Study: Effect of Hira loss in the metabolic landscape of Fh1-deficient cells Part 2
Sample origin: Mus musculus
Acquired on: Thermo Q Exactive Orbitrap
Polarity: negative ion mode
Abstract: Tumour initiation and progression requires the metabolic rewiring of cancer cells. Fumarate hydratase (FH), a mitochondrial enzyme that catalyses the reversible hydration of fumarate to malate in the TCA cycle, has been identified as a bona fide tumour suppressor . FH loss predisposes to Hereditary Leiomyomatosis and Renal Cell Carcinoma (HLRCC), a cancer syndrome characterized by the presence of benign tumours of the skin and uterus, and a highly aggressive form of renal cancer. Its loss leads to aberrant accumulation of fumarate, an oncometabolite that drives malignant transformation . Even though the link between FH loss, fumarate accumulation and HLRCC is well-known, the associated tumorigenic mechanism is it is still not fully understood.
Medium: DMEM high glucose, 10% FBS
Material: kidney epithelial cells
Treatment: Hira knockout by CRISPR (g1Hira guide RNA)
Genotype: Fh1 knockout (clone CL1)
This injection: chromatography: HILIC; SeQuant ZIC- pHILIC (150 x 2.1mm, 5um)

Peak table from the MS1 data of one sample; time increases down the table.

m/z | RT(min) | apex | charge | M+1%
188.068 | 9.08 | 1.2e5 | - | -
267.072 | 9.08 | 1.1e5 | - | -
321.080 | 9.08 | 1.0e5 | - | -
383.115 | 9.10 | 3.3e5 | 1 | 34
119.054 | 9.10 | 3.0e5 | - | -
393.134 | 9.10 | 2.5e5 | - | -
281.249 | 9.10 | 2.0e5 | 1 | 18
141.017 | 9.10 | 1.7e5 | - | -
170.102 | 9.10 | 1.2e5 | - | -
273.121 | 9.12 | 9.0e5 | 1 | 12
139.007 | 9.12 | 2.7e5 | - | -
151.040 | 9.12 | 1.6e5 | - | -
146.082 | 9.12 | 1.1e5 | - | -
116.929 | 9.14 | 3.7e5 | - | -
293.011 | 9.14 | 3.4e5 | - | -
350.166 | 9.14 | 2.4e5 | - | -
131.071 | 9.14 | 1.4e5 | - | -
295.007 | 9.14 | 1.4e5 | - | -
326.146 | 9.14 | 1.3e5 | - | -
215.000 | 9.14 | 1.2e5 | - | -
211.134 | 9.14 | 1.1e5 | - | -
116.072 | 9.16 | 4.5e5 | - | -
74.025 | 9.16 | 2.9e5 | - | -
109.041 | 9.16 | 1.4e5 | - | -
377.142 | 9.16 | 1.1e5 | - | -
215.022 | 9.18 | 6.9e5 | - | -
308.058 | 9.18 | 4.6e5 | - | -
212.054 | 9.18 | 3.5e5 | - | -
233.044 | 9.18 | 2.4e5 | - | -
217.019 | 9.18 | 2.4e5 | - | -
310.130 | 9.18 | 2.0e5 | - | -
227.202 | 9.18 | 2.0e5 | - | -
217.021 | 9.18 | 1.7e5 | - | -
94.038 | 9.18 | 1.5e5 | - | -
215.050 | 9.18 | 1.4e5 | - | -
531.184 | 9.18 | 1.4e5 | - | -
103.015 | 9.18 | 1.3e5 | - | -
479.079 | 9.18 | 1.3e5 | - | -
371.131 | 9.18 | 1.0e5 | - | -
135.971 | 9.18 | 1.0e5 | - | -
215.024 | 9.20 | 5.9e5 | - | -
385.117 | 9.20 | 1.4e5 | - | -
358.136 | 9.20 | 1.3e5 | - | -
235.041 | 9.20 | 1.2e5 | - | -
510.103 | 9.20 | 1.2e5 | - | -
307.095 | 9.22 | 2.6e5 | - | -
278.037 | 9.22 | 1.5e5 | - | -
298.168 | 9.22 | 1.2e5 | - | -
153.072 | 9.22 | 1.0e5 | - | -
525.219 | 9.22 | 1.0e5 | - | -
129.092 | 9.25 | 1.3e6 | - | -
94.981 | 9.25 | 1.2e6 | - | -
260.980 | 9.25 | 8.1e5 | - | -
73.030 | 9.25 | 7.1e5 | - | -
103.999 | 9.25 | 5.4e5 | - | -
118.045 | 9.25 | 3.9e5 | - | -
152.035 | 9.25 | 3.4e5 | - | -
139.007 | 9.25 | 3.1e5 | - | -
177.041 | 9.25 | 3.0e5 | - | -
118.064 | 9.25 | 2.1e5 | - | -
320.097 | 9.25 | 1.9e5 | - | -
307.103 | 9.25 | 1.4e5 | - | -
118.037 | 9.25 | 1.3e5 | - | -
281.073 | 9.25 | 1.3e5 | - | -
243.087 | 9.25 | 1.2e5 | - | -
118.035 | 9.25 | 1.1e5 | - | -
148.040 | 9.27 | 8.8e5 | - | -
176.009 | 9.27 | 4.6e5 | - | -
219.034 | 9.27 | 4.2e5 | - | -
141.092 | 9.27 | 2.3e5 | - | -
328.125 | 9.27 | 2.0e5 | - | -
387.098 | 9.27 | 1.9e5 | - | -
118.017 | 9.27 | 1.6e5 | - | -
445.084 | 9.27 | 1.3e5 | - | -
119.071 | 9.27 | 1.2e5 | - | -
417.189 | 9.29 | 1.2e6 | - | -
305.104 | 9.29 | 3.0e5 | - | -
135.045 | 9.29 | 3.0e5 | - | -
278.981 | 9.29 | 2.6e5 | - | -
369.110 | 9.29 | 2.5e5 | - | -
272.087 | 9.29 | 2.4e5 | - | -
123.902 | 9.29 | 2.2e5 | - | -
113.061 | 9.29 | 1.8e5 | - | -
342.134 | 9.29 | 1.6e5 | - | -
247.041 | 9.29 | 1.4e5 | - | -
307.041 | 9.29 | 1.3e5 | - | -
74.025 | 9.31 | 9.2e5 | - | -
217.037 | 9.31 | 6.2e5 | - | -
382.104 | 9.31 | 4.6e5 | - | -
375.115 | 9.31 | 4.2e5 | - | -
156.012 | 9.31 | 3.8e5 | - | -
470.179 | 9.31 | 3.3e5 | - | -
74.531 | 9.31 | 2.8e5 | - | -
215.056 | 9.31 | 2.7e5 | - | -
215.047 | 9.31 | 2.6e5 | - | -
400.132 | 9.31 | 2.1e5 | - | -
178.007 | 9.31 | 1.4e5 | - | -
72.009 | 9.33 | 1.1e6 | - | -
306.100 | 9.33 | 9.3e5 | - | -
90.028 | 9.33 | 3.4e5 | - | -
